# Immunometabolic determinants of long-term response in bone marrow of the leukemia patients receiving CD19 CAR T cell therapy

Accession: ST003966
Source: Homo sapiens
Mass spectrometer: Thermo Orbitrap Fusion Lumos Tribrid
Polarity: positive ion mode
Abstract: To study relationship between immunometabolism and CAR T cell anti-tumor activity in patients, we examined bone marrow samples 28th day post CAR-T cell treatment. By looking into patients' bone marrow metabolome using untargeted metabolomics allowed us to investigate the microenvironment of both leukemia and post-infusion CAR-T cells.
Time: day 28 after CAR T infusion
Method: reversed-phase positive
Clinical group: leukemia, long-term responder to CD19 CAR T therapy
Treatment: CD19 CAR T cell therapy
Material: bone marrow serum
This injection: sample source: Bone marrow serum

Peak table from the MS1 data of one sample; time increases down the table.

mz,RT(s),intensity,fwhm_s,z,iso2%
440.8184,780,4.0e6,4,-,-
126.9675,780,4.0e6,4,-,-
187.9808,780,3.9e6,5,-,-
109.5152,780,3.9e6,5,-,-
119.9571,780,3.8e6,4,-,-
113.5182,780,3.6e6,3,-,-
740.6722,780,3.5e6,3,-,-
372.7944,780,3.3e6,4,-,-
102.0103,780,3.0e6,5,-,-
101.9644,780,2.9e6,3,-,-
812.6057,780,2.7e6,6,-,-
416.8155,780,2.7e6,7,-,-
739.1750,780,2.6e6,3,-,-
120.9649,780,2.5e6,4,-,-
182.0225,780,2.4e6,5,-,-
313.8925,780,2.3e6,5,-,-
816.5951,780,2.2e6,5,-,-
102.9542,780,2.2e6,5,-,-
211.0106,780,2.1e6,3,-,-
112.5162,780,2.1e6,7,-,-
119.9752,780,2.0e6,4,-,-
710.6805,780,1.9e6,6,-,-
169.9839,780,1.8e6,5,-,-
128.9629,780,1.6e6,5,-,-
514.7482,780,1.6e6,5,-,-
184.0016,781,4.9e6,6,-,-
667.6697,781,4.8e6,6,1,-
117.9797,781,4.7e6,4,-,-
517.7421,781,4.4e6,7,1,-
134.9725,781,4.2e6,7,-,-
515.7460,781,4.1e6,6,-,-
739.6730,781,4.0e6,3,-,-
591.7428,781,3.9e6,4,-,-
251.8604,781,3.4e6,5,-,-
482.8430,781,3.2e6,5,-,-
814.6007,781,3.1e6,3,-,-
307.9150,781,3.0e6,8,-,-
589.7475,781,2.8e6,6,-,-
813.6034,781,2.5e6,6,-,-
305.9195,781,2.5e6,8,-,-
711.6790,781,2.5e6,5,-,-
156.9807,781,2.4e6,8,-,-
264.8927,781,2.3e6,4,-,-
270.8690,781,2.0e6,2,-,-
126.9701,781,1.9e6,4,-,-
263.8950,781,1.8e6,5,-,-
178.2881,781,5.6e6,4,-,-
516.7443,781,5.3e6,5,-,-
442.8142,781,4.9e6,7,-,-
563.7481,781,4.8e6,7,-,-
561.7519,781,4.1e6,7,-,-
252.8582,781,3.9e6,7,-,-
631.7719,781,3.8e6,7,-,-
663.6772,781,3.8e6,5,-,-
632.7700,781,3.6e6,6,1,-
590.7450,781,3.3e6,7,-,-
564.7464,781,3.1e6,7,-,-
560.7542,781,2.5e6,5,-,-
118.0281,781,2.3e6,4,-,-
373.7923,781,2.2e6,6,-,-
386.8241,781,2.1e6,5,-,-
118.9776,781,2.0e6,3,-,-
371.7971,781,1.9e6,6,-,-
266.8880,781,1.3e6,7,-,-
135.9702,781,1.2e6,7,-,-
121.0232,781,1.1e6,3,-,-
125.9622,782,3.9e6,7,-,-
306.9172,782,3.0e6,7,-,-
385.8265,782,2.4e6,7,-,-
101.5116,782,2.4e6,2,-,-
558.7688,782,2.0e6,3,-,-
962.5331,782,1.8e6,3,-,-
557.7713,782,1.6e6,6,-,-
113.5184,782,2.6e6,3,-,-
124.9643,782,2.5e6,7,-,-
107.0190,782,2.4e6,8,-,-
152.0706,782,1.9e6,10,-,-
258.9374,783,1.9e6,5,-,-
100.0051,783,8.6e5,6,-,-
415.8174,783,4.2e6,8,-,-
342.8699,783,1.6e6,9,-,-
482.7121,783,1.3e6,6,-,-
160.0042,783,1.1e6,7,-,-
203.9938,783,8.2e5,3,-,-
103.9297,783,7.9e5,7,-,-
142.9965,784,2.2e6,7,-,-
123.0804,784,1.4e6,19,-,-
308.9127,784,1.1e6,5,-,-
183.0203,784,8.6e5,3,-,-
323.8855,784,7.7e5,8,-,-
100.0153,785,4.3e6,4,-,-
149.0961,785,2.7e6,8,-,-
299.9641,785,1.8e6,6,-,-
125.9849,785,1.5e6,5,-,-
379.7427,785,1.1e6,6,-,-
482.2135,785,1.1e6,3,-,-
100.0178,785,1.0e6,6,-,-
811.6034,785,9.3e5,7,-,-
102.0335,785,2.3e6,2,-,-
123.0403,786,2.5e6,7,-,-
132.0352,786,8.2e5,5,-,-
423.8437,786,2.4e6,4,-,-
292.9256,786,1.7e6,4,-,-
764.5218,786,1.1e6,9,-,-
571.7736,786,1.1e6,4,-,-
330.9167,786,1.0e6,5,-,-
289.8904,786,9.4e5,7,-,-
273.9170,787,3.0e6,4,-,-
100.0161,787,2.1e6,4,-,-
315.9415,787,2.0e6,4,-,-
275.9122,787,1.3e6,4,-,-
311.6619,787,1.3e6,6,-,-
810.6010,787,1.2e6,12,-,-
112.9784,787,1.1e6,3,-,-
311.1625,787,7.8e5,6,-,-
651.4430,787,7.7e5,6,-,-
422.8458,787,2.0e6,4,-,-
112.9667,787,1.5e6,6,-,-
329.0938,787,9.9e5,6,-,-
354.9321,788,1.2e6,11,-,-
285.9093,788,1.2e6,10,-,-
785.5879,788,1.1e6,10,-,-
102.5355,788,9.8e5,4,-,-
339.1226,788,9.7e5,4,-,-
138.0914,788,8.3e5,7,-,-
164.9903,788,8.1e5,3,-,-
379.2432,788,7.9e5,4,-,-
349.1077,788,4.9e6,6,2,-
139.0179,788,2.2e6,7,-,-
124.0869,788,1.3e6,9,-,-
650.4394,788,1.3e6,12,-,-
348.1092,788,1.3e6,6,-,-
780.5526,788,1.2e6,6,-,-
140.9617,788,1.2e6,11,-,-
393.5740,788,9.6e5,4,-,-
398.7619,789,1.3e6,6,-,-
328.5942,789,1.2e6,5,-,-
826.5954,789,1.2e6,13,-,-
515.8150,789,1.1e6,5,-,-
344.9221,789,7.8e5,7,-,-
348.6084,790,4.0e6,7,-,-
146.9803,790,2.5e6,8,-,-
784.5848,790,2.1e6,13,-,-
339.6219,790,1.5e6,6,-,-
328.0955,790,1.4e6,6,-,-
802.5948,790,1.3e6,8,-,-
701.1882,790,1.3e6,7,-,-
295.6483,790,1.1e6,6,-,-
277.1326,790,1.1e6,4,-,-
181.9884,790,1.1e6,9,-,-
306.1523,790,4.9e6,9,2,-
117.9595,790,3.6e6,6,-,-
553.2586,790,2.4e6,6,1,-
598.2652,790,2.4e6,8,-,-
580.2922,790,1.8e6,10,-,-
314.0301,790,1.8e6,7,-,-
702.1868,790,1.6e6,7,-,-
552.2597,790,1.5e6,7,2,-
317.6602,790,9.0e5,7,-,-
288.6622,790,8.5e5,7,-,-
315.0281,790,8.3e5,7,-,-
319.1091,790,7.9e5,4,-,-
101.5087,791,4.4e6,5,-,-
599.2638,791,4.1e6,7,1,-
524.2996,791,3.3e6,6,-,-
478.3291,791,2.3e6,9,-,-
515.3131,791,2.1e6,6,-,-
276.6523,791,1.9e6,8,2,-
184.0735,791,1.3e6,14,-,-
240.0997,791,1.0e6,8,-,-
318.1597,791,8.5e5,6,-,-
524.7994,791,4.8e6,6,2,-
307.1502,791,2.1e6,9,-,-
354.1129,791,8.6e5,4,-,-
701.5589,792,1.4e6,9,-,-
182.9619,792,1.3e6,23,-,-
524.3709,792,4.8e6,12,1,-
991.6710,792,3.9e6,4,1,17
288.1606,792,2.4e6,7,-,-
110.0084,792,1.3e6,6,-,-
572.3708,792,9.5e5,7,-,-
289.1772,792,7.9e5,5,-,-
518.3215,793,4.8e6,8,1,-
119.0136,793,3.9e6,8,-,-
195.9935,793,3.5e6,14,-,-
178.9908,793,1.8e6,13,-,-
520.3394,793,1.1e6,13,-,-
479.3328,793,8.7e5,7,-,-
154.9669,793,1.9e6,16,-,-
130.5216,793,1.3e6,10,-,-
108.0228,793,9.1e5,10,-,-
150.9958,793,8.6e5,13,-,-
591.2624,794,1.4e6,8,-,-
125.9642,794,1.2e6,32,-,-
149.9880,796,1.5e6,23,-,-
126.9720,796,4.1e6,17,-,-
167.9985,797,1.8e6,24,-,-
150.0142,797,9.5e5,12,-,-
540.3040,797,8.4e5,8,-,-
173.0302,799,1.0e6,19,-,-
